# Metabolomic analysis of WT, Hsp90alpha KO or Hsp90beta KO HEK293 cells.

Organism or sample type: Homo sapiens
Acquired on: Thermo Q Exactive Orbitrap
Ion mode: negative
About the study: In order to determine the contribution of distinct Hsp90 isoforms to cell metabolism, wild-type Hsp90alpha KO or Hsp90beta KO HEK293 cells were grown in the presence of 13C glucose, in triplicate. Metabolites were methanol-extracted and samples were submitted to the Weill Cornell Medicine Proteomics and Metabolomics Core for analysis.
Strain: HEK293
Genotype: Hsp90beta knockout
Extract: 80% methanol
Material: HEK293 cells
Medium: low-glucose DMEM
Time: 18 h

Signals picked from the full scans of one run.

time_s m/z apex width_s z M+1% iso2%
9 134.895 8.4e5 12 - - -
17 128.035 5.6e6 13 - - -
21 138.020 2.5e6 13 - - -
32 128.035 5.4e6 25 - - -
71 128.035 5.2e6 47 - - -
80 138.020 2.5e6 72 - - -
108 138.020 2.5e6 11 - - -
108 417.322 2.0e6 15 1 25 4
109 141.017 2.3e6 5 - - -
110 389.291 1.1e6 15 1 22 3
110 473.218 6.6e5 16 1 27 5
111 265.148 9.3e5 13 1 14 5
114 128.035 4.9e6 48 - - -
114 283.264 3.4e6 20 1 19 2
114 138.020 2.5e6 9 - - -
118 255.233 6.0e6 18 1 17 1
125 257.176 7.7e5 14 1 14 -
129 138.020 2.4e6 14 - - -
145 138.020 2.5e6 13 - - -
159 138.020 2.4e6 13 - - -
164 143.108 8.0e5 15 - - -
168 143.108 9.1e5 15 1 9 -
169 128.035 4.5e6 175 - - -
172 235.120 4.1e5 11 1 12 -
173 241.073 3.9e5 16 1 12 -
191 138.020 2.5e6 49 - - -
200 129.056 8.7e6 51 1 7 1
228 138.020 2.4e6 17 - - -
231 168.067 3.3e6 9 1 9 -
244 138.020 2.4e6 89 - - -
250 115.040 1.6e6 36 1 6 -
261 111.020 9.0e5 23 1 6 -
298 190.054 1.8e6 23 1 8 7
326 112.052 1.7e6 17 1 4 -
335 128.035 3.6e6 18 - - -
338 138.020 2.5e6 18 - - -
342 73.029 6.5e5 25 1 4 -
347 128.035 3.5e6 14 - - -
347 85.030 1.9e6 6 - - -
352 138.020 2.4e6 18 - - -
352 85.030 2.1e6 15 1 5 -
354 245.078 1.3e6 17 1 10 -
354 281.055 9.7e5 17 1 9 30
356 305.099 5.3e5 17 1 12 -
382 162.023 4.9e5 15 - - -
386 192.034 7.6e5 14 1 8 6
387 195.044 1.1e6 14 1 4 5
390 164.072 2.9e7 15 1 10 -
390 246.075 8.4e5 15 1 12 -
391 147.045 4.5e5 14 1 11 -
401 87.009 1.6e6 31 1 5 -
402 90.019 7.2e5 22 - - -
403 130.087 5.9e7 16 1 0 -
403 131.091 3.9e6 16 1 3 -
408 132.012 1.2e6 14 1 5 5
412 176.093 5.4e5 14 1 8 -
418 300.106 1.0e6 15 1 12 -
418 276.062 4.0e5 15 - - -
419 129.056 6.3e5 21 - - -
420 218.103 2.2e7 15 1 10 1
420 128.035 3.7e6 86 - - -
420 254.080 1.4e6 15 1 11 33
420 437.214 1.3e6 11 1 20 -
420 281.099 6.0e5 15 1 10 -
424 130.092 4.3e5 15 - - -
425 212.090 9.9e5 17 - - -
425 272.099 4.6e5 22 1 16 15
425 130.082 4.1e5 17 - - -
428 138.020 2.8e6 82 - - -
430 130.051 3.4e6 14 1 6 5
430 88.040 4.0e5 27 - - -
433 181.072 6.0e5 14 1 7 -
436 166.018 1.2e6 13 1 4 13
439 190.072 4.4e5 14 1 8 -
444 148.044 5.0e6 5 - - -
445 181.051 6.9e5 14 1 10 -
447 285.086 4.8e5 16 1 17 -
448 203.083 4.3e6 16 1 12 -
448 199.039 3.8e5 13 - - -
452 148.044 1.3e7 9 1 6 5
452 230.047 7.6e5 15 1 8 4
453 138.020 2.7e6 15 - - -
453 160.061 1.3e6 5 - - -
455 112.986 8.9e5 8 1 3 -
457 138.020 2.8e6 12 - - -
458 92.034 2.7e6 5 - - -
458 160.061 1.8e6 9 1 7 2
459 243.062 2.8e6 17 1 10 1
466 91.031 1.7e6 6 - - -
466 247.013 4.1e5 23 1 10 -
466 92.032 3.7e5 5 - - -
467 174.037 4.7e5 22 - - -
468 138.020 2.8e6 6 - - -
468 204.048 8.8e5 13 1 5 -
468 201.038 8.3e5 14 1 9 -
468 87.009 7.5e5 6 - - -
470 112.986 1.0e6 18 - - -
470 171.027 9.7e5 22 1 8 -
471 89.024 1.0e8 11 1 4 2
471 92.034 5.5e7 8 1 0 1
473 87.009 6.8e5 5 - - -
473 116.929 3.9e5 22 - - -
475 103.040 6.7e5 15 - - -
475 117.075 4.3e5 5 - - -
476 146.046 7.1e5 5 1 6 5
477 92.034 3.6e7 10 - - -
477 138.020 2.7e6 6 - - -
477 112.986 1.1e6 6 - - -
480 88.004 5.9e5 5 - - -
482 198.075 4.1e5 14 1 8 -
483 116.072 2.8e7 15 1 0 -
483 117.075 1.6e6 15 1 8 -
483 87.009 6.0e5 5 - - -
483 92.975 4.4e5 69 - - -
485 272.045 3.6e5 13 1 14 -
486 196.059 6.6e5 11 1 11 6
486 87.009 6.3e5 20 - - -
486 256.068 5.4e5 13 1 14 14
487 114.056 2.5e7 12 1 7 5
491 151.061 1.5e6 13 1 7 7
493 210.038 1.3e6 25 1 7 -
493 185.994 4.5e5 25 - - -
493 92.975 3.9e5 122 - - -
496 213.013 7.2e5 19 1 7 -
496 355.046 4.0e5 15 - - -
497 128.035 8.0e7 16 1 6 1
497 257.078 9.3e5 10 - - -
497 424.067 4.5e5 10 1 23 -
498 279.060 3.7e6 14 1 12 2
498 138.020 3.0e6 65 - - -
498 430.084 6.1e5 12 1 16 -
498 286.024 4.6e5 22 1 11 -
499 151.026 7.4e5 19 1 6 -
499 87.009 6.0e5 7 - - -
499 128.039 4.1e5 16 - - -
501 112.986 1.1e6 22 - - -
501 128.031 5.2e5 13 - - -
502 92.034 5.7e6 29 - - -
504 130.087 1.8e6 104 - - -
504 297.070 7.9e5 10 1 9 -
504 116.035 5.3e5 10 - - -
511 89.024 8.8e6 15 - - -
512 87.009 5.7e5 94 1 5 -
513 220.119 1.4e6 12 1 10 -
513 146.082 5.4e5 14 1 7 -
517 187.072 3.8e5 15 1 9 -
518 222.135 7.9e5 7 1 8 -
520 215.033 7.2e5 20 1 6 30
520 179.056 5.4e5 20 1 22 -
523 180.067 1.7e7 15 1 10 1
523 383.122 6.2e5 12 1 23 -
523 326.109 4.7e5 15 1 15 -
524 262.070 1.3e6 20 1 12 -
524 231.023 7.0e5 14 1 6 -
524 349.102 4.7e5 11 1 14 -
525 146.046 2.1e7 15 1 6 2
527 315.081 8.3e5 11 1 11 4
527 116.035 8.2e5 29 1 6 -
527 74.025 3.7e5 21 - - -
529 228.049 6.3e5 15 1 8 -
533 201.026 2.0e6 164 1 11 14
536 217.003 2.2e6 210 - - -
539 283.029 4.2e5 39 1 16 15
541 157.037 1.5e6 14 1 4 -
542 299.006 4.1e5 43 1 11 -
542 230.103 3.5e5 18 1 11 -
545 181.072 2.3e6 17 1 6 1
545 187.092 1.6e6 14 - - -
545 217.048 9.5e5 17 1 6 32
545 223.069 6.2e5 14 - - -
551 138.020 2.8e6 9 - - -
554 383.114 1.4e6 16 1 17 9
555 138.020 2.9e6 13 - - -
560 246.042 4.1e5 13 1 8 5
560 181.029 4.0e5 13 1 6 -
562 164.039 1.8e6 9 1 6 6
563 116.929 4.7e5 36 - - -
563 223.020 4.0e5 40 1 19 -
565 141.017 5.8e6 289 1 5 1
565 146.046 1.4e6 5 - - -
565 180.067 1.2e6 5 - - -
565 248.072 4.1e5 19 - - -
567 221.053 3.4e6 14 - - -
567 217.030 4.6e5 15 1 8 -
568 89.024 5.1e6 27 - - -
568 223.050 1.1e6 15 - - -
569 101.024 7.3e5 94 - - -
569 118.041 3.8e5 24 - - -
572 212.065 1.1e6 13 1 8 -
572 188.021 4.5e5 27 - - -
572 149.045 3.7e5 12 - - -
574 88.040 5.1e6 7 - - -
574 316.117 2.7e6 15 1 11 2
574 387.165 1.3e6 12 1 12 -
574 316.134 7.1e5 10 1 5 -
574 242.080 6.2e5 13 1 8 -
575 119.035 6.6e6 106 - - -
575 130.051 3.8e6 13 1 6 -
575 138.020 3.0e6 16 - - -
575 316.145 1.5e6 21 1 4 3
